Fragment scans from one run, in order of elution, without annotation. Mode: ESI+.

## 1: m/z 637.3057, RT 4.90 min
m/z	Relative intensity
147.094	0.08
239.032	0.05
295.099	0.03
337.015	0.36
338.019	0.04
393.080	0.40
394.084	0.06
469.114	0.09
470.118	0.02
525.178	0.41
526.182	0.12
581.242	1.00
582.246	0.34
583.248	0.06
637.306	0.29

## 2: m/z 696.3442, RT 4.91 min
m/z	Relative intensity
337.016	0.06
393.082	0.06
525.178	0.11
526.180	0.04
581.242	0.54
582.246	0.17
583.247	0.03
637.307	0.31
638.307	0.11
639.316	0.03
659.288	1.00
660.291	0.18
677.299	0.03

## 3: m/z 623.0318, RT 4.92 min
m/z	Relative intensity
125.967	0.03
269.924	0.04
287.936	0.03
289.932	0.07
290.916	0.03
291.928	0.04
329.950	0.04
331.944	0.11
333.940	0.04
351.952	0.07
353.947	0.04
373.957	0.03
393.964	0.20
395.961	0.04
413.971	0.11
415.967	0.11
455.983	0.19
457.980	0.05
475.990	0.19
477.986	0.32
478.986	0.04
540.004	0.89
541.007	0.11
558.015	0.29
623.032	1.00

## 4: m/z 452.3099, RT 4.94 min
m/z	Relative intensity
105.043	0.04
134.037	0.03
161.074	0.03
161.108	0.03
190.103	0.08
226.102	0.03
246.170	0.22
247.176	0.03
260.186	0.05
274.206	0.03
302.244	0.03
314.238	0.05
331.211	0.03
370.305	0.14
371.304	0.04
392.285	1.00
393.289	0.41
450.302	0.07
452.310	0.82

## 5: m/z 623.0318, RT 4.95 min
m/z	Relative intensity
269.924	0.04
289.932	0.06
291.928	0.04
331.945	0.11
333.940	0.04
351.953	0.07
353.949	0.04
393.964	0.21
413.972	0.12
415.966	0.12
455.983	0.17
457.978	0.06
475.990	0.20
477.986	0.35
540.004	0.85
541.007	0.10
558.016	0.27
623.032	1.00

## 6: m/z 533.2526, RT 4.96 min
m/z	Relative intensity
471.249	0.03
487.247	0.04
500.217	0.09
501.222	0.04
505.257	0.09
506.263	0.04
513.227	0.03
515.241	1.00
516.246	0.36
517.248	0.07
518.232	0.04
531.238	0.04
533.252	0.92

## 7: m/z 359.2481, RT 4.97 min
m/z	Relative intensity
103.027	0.04
105.042	1.00
106.045	0.10
122.070	0.14
123.090	0.03
133.078	0.03
147.091	0.03
148.052	0.04
190.101	0.04
359.249	0.30

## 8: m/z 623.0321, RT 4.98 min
m/z	Relative intensity
269.924	0.04
289.933	0.07
290.916	0.04
291.928	0.04
329.950	0.04
331.945	0.11
351.953	0.08
353.949	0.04
373.958	0.04
393.965	0.20
395.961	0.04
413.972	0.13
415.968	0.12
455.983	0.17
457.979	0.06
475.990	0.20
477.986	0.35
478.987	0.04
540.004	0.90
541.007	0.12
558.016	0.30
623.032	1.00

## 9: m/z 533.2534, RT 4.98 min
m/z	Relative intensity
223.049	0.02
225.027	0.03
284.999	0.04
299.051	0.04
355.061	0.05
471.249	0.03
486.204	0.03
487.245	0.03
500.219	0.08
501.224	0.04
505.258	0.09
506.258	0.04
507.273	0.03
513.226	0.05
515.242	1.00
516.245	0.36
517.250	0.08
518.231	0.04
531.239	0.04
533.253	0.88

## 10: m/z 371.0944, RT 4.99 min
m/z	Relative intensity
73.015	0.14
91.027	0.07
105.042	0.05
108.067	0.03
121.074	0.03
131.065	0.02
133.079	0.02
147.044	0.03
149.023	0.11
150.999	0.03
158.083	0.03
167.035	0.17
169.082	0.03
250.956	0.03
265.003	0.03
266.987	0.44
267.988	0.08
268.966	0.23
269.966	0.03
270.961	0.06
281.038	0.11
282.038	0.03
283.018	0.13
284.998	1.00
285.999	0.22
286.994	0.13
287.997	0.02
299.050	0.38
300.051	0.10
301.051	0.06
303.008	0.04
355.062	0.09
356.064	0.02
369.237	0.03

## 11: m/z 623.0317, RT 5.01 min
m/z	Relative intensity
125.966	0.03
269.925	0.04
287.937	0.04
289.932	0.06
290.917	0.05
291.928	0.03
329.949	0.04
331.945	0.11
333.940	0.04
351.952	0.08
353.947	0.04
393.965	0.22
395.960	0.04
413.971	0.13
415.966	0.13
455.983	0.19
457.979	0.06
475.990	0.21
477.986	0.34
540.005	0.89
541.007	0.11
558.016	0.31
623.032	1.00

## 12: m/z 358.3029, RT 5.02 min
m/z	Relative intensity
103.026	0.04
105.042	1.00
106.045	0.08
122.071	0.14
148.052	0.03
190.106	0.02
358.301	0.15

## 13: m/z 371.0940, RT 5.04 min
m/z	Relative intensity
73.014	0.22
91.027	0.09
149.023	0.09
167.035	0.11
169.016	0.04
225.027	0.05
250.956	0.04
265.008	0.03
266.986	0.42
267.988	0.10
268.966	0.29
269.966	0.05
270.963	0.04
281.039	0.09
282.038	0.02
283.018	0.13
284.020	0.04
284.998	1.00
285.998	0.21
286.996	0.13
299.052	0.38
300.052	0.11
301.048	0.07
303.008	0.09
304.012	0.02
355.062	0.08
356.063	0.02

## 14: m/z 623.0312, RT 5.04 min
m/z	Relative intensity
289.931	0.05
331.945	0.09
351.951	0.07
353.947	0.04
393.964	0.17
395.960	0.04
413.972	0.11
415.967	0.10
455.983	0.15
457.980	0.04
475.990	0.17
477.985	0.30
540.004	0.79
541.007	0.09
558.015	0.25
623.031	1.00

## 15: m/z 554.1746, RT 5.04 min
m/z	Relative intensity
73.014	0.09
91.027	0.04
149.022	0.04
167.035	0.03
207.016	0.11
223.048	0.93
224.048	0.20
225.028	0.59
226.029	0.10
227.025	0.05
266.986	0.17
267.986	0.05
268.971	0.04
281.040	0.22
282.039	0.07
283.037	0.03
284.998	0.54
285.998	0.14
286.997	0.07
297.070	0.08
299.051	0.69
300.051	0.17
301.049	0.11
303.011	0.07
339.027	0.02
341.009	0.02
355.062	1.00
356.062	0.39
357.060	0.20
358.060	0.03
359.022	0.06
371.094	0.16
372.095	0.06
373.078	0.06
429.086	0.02

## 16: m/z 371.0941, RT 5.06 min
m/z	Relative intensity
73.014	0.17
91.027	0.07
147.044	0.02
149.023	0.09
151.001	0.05
167.036	0.05
169.015	0.03
225.024	0.05
250.956	0.04
265.008	0.03
266.987	0.35
267.987	0.11
268.967	0.31
269.965	0.04
270.965	0.04
281.040	0.13
282.039	0.03
283.019	0.11
284.021	0.04
284.998	1.00
285.998	0.21
286.994	0.14
299.051	0.35
300.051	0.11
301.050	0.07
303.010	0.09
355.062	0.08
356.065	0.02

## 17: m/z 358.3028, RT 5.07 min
m/z	Relative intensity
79.021	0.02
103.026	0.04
105.042	1.00
106.045	0.08
122.071	0.15
123.075	0.03
148.052	0.05
204.123	0.03
285.996	0.02
358.302	0.19

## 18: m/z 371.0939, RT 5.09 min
m/z	Relative intensity
73.014	0.34
74.017	0.02
91.027	0.14
107.059	0.03
121.076	0.03
132.989	0.03
133.079	0.02
147.043	0.03
149.022	0.13
150.999	0.02
167.034	0.11
168.038	0.03
169.015	0.05
225.027	0.10
250.954	0.05
265.007	0.04
266.986	0.48
267.987	0.12
268.966	0.38
269.969	0.09
270.966	0.07
271.964	0.03
281.038	0.13
282.044	0.03
283.018	0.17
284.019	0.05
284.997	1.00
286.000	0.19
286.994	0.22
299.050	0.52
300.052	0.10
301.050	0.09
303.010	0.08
304.007	0.02
355.060	0.07
356.062	0.04

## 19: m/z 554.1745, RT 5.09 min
m/z	Relative intensity
73.014	0.08
91.028	0.03
149.022	0.04
167.035	0.04
207.016	0.10
208.015	0.02
223.048	0.85
224.049	0.20
225.028	0.56
226.028	0.10
227.023	0.06
266.987	0.14
267.987	0.05
268.973	0.04
281.039	0.19
282.043	0.05
283.029	0.03
284.998	0.50
285.998	0.14
286.993	0.08
297.069	0.05
299.051	0.72
300.052	0.20
301.048	0.10
303.010	0.07
341.014	0.03
355.062	1.00
356.061	0.31
357.060	0.20
358.061	0.03
359.021	0.06
360.019	0.03
371.094	0.18
372.093	0.04
373.076	0.05
374.079	0.02

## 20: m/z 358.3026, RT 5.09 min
m/z	Relative intensity
103.026	0.03
105.042	1.00
106.046	0.19
111.055	0.02
122.070	0.09
135.092	0.02
148.053	0.06
190.105	0.04
269.972	0.02
358.303	0.17

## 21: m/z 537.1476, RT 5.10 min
m/z	Relative intensity
73.013	0.15
91.027	0.05
149.025	0.04
167.034	0.04
207.016	0.10
223.048	0.50
224.046	0.09
225.027	0.32
226.028	0.09
227.023	0.05
266.987	0.25
267.987	0.05
268.969	0.06
281.038	0.12
283.017	0.04
284.998	0.52
285.997	0.13
286.997	0.07
299.051	0.50
300.052	0.16
301.046	0.04
303.010	0.10
304.012	0.04
355.061	1.00
356.061	0.36
357.059	0.23
371.092	0.18
372.091	0.04
447.214	0.05
506.226	0.04
507.269	0.07
516.246	0.13
534.256	0.10
535.266	0.98
535.332	0.04
535.370	0.04

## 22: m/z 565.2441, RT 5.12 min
m/z	Relative intensity
93.041	0.02
121.038	0.02
121.076	0.03
133.077	0.03
135.094	0.03
145.080	0.02
149.114	0.02
161.113	0.02
173.076	0.02
173.111	0.02
175.134	0.02
253.152	0.02
265.240	0.03
452.216	0.05
453.227	0.03
475.248	0.02
476.242	0.03
477.189	0.02
477.258	0.05
478.227	0.02
489.222	0.02
492.208	0.05
493.257	0.09
503.243	0.30
504.246	0.12
505.232	0.02
521.251	0.22
522.257	0.08
537.254	0.09
538.252	0.03
547.231	0.02
562.132	0.07
563.127	0.09
563.270	0.04
563.362	0.02
565.243	1.00

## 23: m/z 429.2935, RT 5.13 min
m/z	Relative intensity
95.055	0.07
105.044	0.16
121.074	0.07
123.053	0.05
126.011	0.06
145.078	0.09
157.077	0.07
175.098	0.07
257.178	0.06
302.210	0.16
427.334	0.09
429.292	1.00

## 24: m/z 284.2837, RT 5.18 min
m/z	Relative intensity
88.045	0.04
93.040	0.04
102.063	0.10
116.080	0.04
120.053	0.03
121.075	0.03
133.077	0.04
158.131	0.03
282.211	0.04
284.283	1.00

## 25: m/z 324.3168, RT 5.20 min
m/z	Relative intensity
69.038	0.08
71.052	0.12
79.023	0.04
83.055	0.10
88.081	0.19
93.040	0.06
95.057	0.05
97.037	0.06
97.072	0.10
100.046	0.05
107.056	0.06
111.090	0.04
114.063	0.09
121.074	0.04
137.108	0.05
142.099	0.11
156.116	0.23
170.134	0.19
184.150	0.40
185.155	0.04
198.166	0.18
212.183	0.08
226.200	0.07
240.216	0.10
254.237	0.08
269.252	0.05
282.302	0.04
324.317	1.00

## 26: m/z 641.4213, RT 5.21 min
m/z	Relative intensity
109.073	0.07
131.061	0.05
143.064	0.04
149.074	0.09
159.058	0.06
169.080	0.04
177.068	0.04
207.081	0.07
209.062	0.04
215.128	0.08
225.110	0.05
421.236	0.04
422.236	0.06
465.227	0.08
466.236	0.08
492.212	0.04
503.236	0.10
507.269	0.09
508.282	0.08
535.271	0.34
536.275	0.13
537.248	0.07
551.263	0.06
552.272	0.51
553.277	0.20
554.278	0.04
561.247	0.10
579.259	0.30
580.264	0.19
581.269	0.04
593.272	0.05
595.286	0.10
596.298	0.06
621.274	0.26
622.276	0.14
639.281	1.00

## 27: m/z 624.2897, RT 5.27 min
m/z	Relative intensity
393.965	0.03
455.984	0.03
475.990	0.03
477.986	0.04
540.005	0.12
545.254	0.02
558.016	0.04
622.029	1.00

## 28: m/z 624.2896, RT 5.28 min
m/z	Relative intensity
393.964	0.02
455.983	0.02
475.990	0.02
477.986	0.04
540.004	0.12
545.253	0.02
558.015	0.04
622.029	1.00

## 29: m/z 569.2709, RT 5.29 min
m/z	Relative intensity
107.057	0.05
109.074	0.05
133.081	0.04
147.094	0.04
169.082	0.04
177.106	0.05
183.096	0.05
189.146	0.04
195.098	0.05
197.114	0.03
205.140	0.07
270.190	0.04
505.345	0.08
506.356	0.08
566.220	0.04
566.284	0.26
566.412	0.04
567.282	0.07
567.429	0.07
569.271	1.00

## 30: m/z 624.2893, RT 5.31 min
m/z	Relative intensity
393.964	0.02
475.990	0.02
477.986	0.05
540.004	0.12
545.253	0.05
558.015	0.04
605.275	0.04
622.029	1.00

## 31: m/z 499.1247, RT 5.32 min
m/z	Relative intensity
80.915	0.05
82.913	0.06
95.059	0.09
105.043	0.13
110.072	0.05
137.035	0.11
147.047	0.05
149.109	0.08
163.052	0.21
164.056	0.06
167.035	0.08
181.062	0.10
225.045	0.08
237.065	0.15
238.065	0.11
239.062	0.11
249.130	0.11
267.145	0.06
295.141	0.06
343.008	0.06
361.020	0.15
381.288	0.07
467.256	0.06
497.255	0.09
497.355	0.11
499.126	1.00

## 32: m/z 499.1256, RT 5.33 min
m/z	Relative intensity
123.015	0.08
123.092	0.05
137.033	0.08
145.082	0.09
163.053	0.09
167.037	0.05
225.031	0.07
227.160	0.06
237.062	0.05
238.066	0.08
239.065	0.12
249.137	0.13
343.011	0.05
361.016	0.15
381.291	0.05
497.261	0.09
497.348	0.07
497.388	0.07
499.124	1.00

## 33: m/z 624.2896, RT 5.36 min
m/z	Relative intensity
393.965	0.03
455.984	0.03
475.990	0.03
477.986	0.05
540.004	0.13
545.253	0.04
558.016	0.05
605.274	0.03
622.029	1.00

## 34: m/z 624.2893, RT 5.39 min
m/z	Relative intensity
393.965	0.03
413.971	0.02
455.983	0.03
475.990	0.03
477.987	0.05
540.004	0.13
545.253	0.06
546.257	0.02
558.015	0.05
605.276	0.04
622.028	1.00

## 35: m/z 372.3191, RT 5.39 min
m/z	Relative intensity
95.055	0.02
103.027	0.02
105.042	1.00
106.045	0.07
121.073	0.03
122.070	0.19
148.051	0.05
190.105	0.03
284.998	0.04
288.221	0.03
372.318	0.23

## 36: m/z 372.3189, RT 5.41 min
m/z	Relative intensity
79.022	0.02
83.054	0.02
103.026	0.03
105.042	1.00
106.046	0.09
122.071	0.19
123.074	0.02
135.093	0.02
148.053	0.03
204.123	0.02
372.320	0.26

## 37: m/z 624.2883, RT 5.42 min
m/z	Relative intensity
393.963	0.02
455.983	0.02
475.990	0.03
477.986	0.04
540.004	0.12
558.015	0.04
622.029	1.00

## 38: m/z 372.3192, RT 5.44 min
m/z	Relative intensity
79.022	0.02
103.026	0.02
105.042	1.00
106.046	0.06
122.070	0.25
148.052	0.04
372.319	0.24

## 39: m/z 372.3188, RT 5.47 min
m/z	Relative intensity
79.023	0.02
103.026	0.04
105.042	1.00
106.046	0.08
122.071	0.19
148.053	0.04
372.319	0.30

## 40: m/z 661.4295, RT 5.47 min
m/z	Relative intensity
163.051	0.04
177.068	0.92
178.070	0.08
207.082	1.00
208.083	0.10
223.115	0.05
239.109	0.03
253.126	0.28
254.132	0.05
283.140	0.38
284.142	0.07
329.184	0.03
459.283	0.08
460.276	0.05
471.281	0.03
477.298	0.05
478.298	0.03
489.292	0.08
490.299	0.06
491.308	0.08
503.312	0.03
509.323	0.03
521.325	0.13
522.323	0.07
535.341	0.03
553.347	0.25
554.350	0.11
555.351	0.03
556.349	0.03
565.345	0.06
597.375	0.18
598.375	0.07
602.346	0.06
629.402	0.37
630.409	0.15
659.288	0.06

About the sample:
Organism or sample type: Moorena bouillonii
Instrument: impact HD
Material: cyanobacterial biomass
Setting: Solomon Islands
Extract: dichloromethane-methanol (2:1)
Shrimp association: nonshrimp
Data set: Moorena bouillonii extracts
Keywords: Cyanobacterium, Moorena bouillonii
Repository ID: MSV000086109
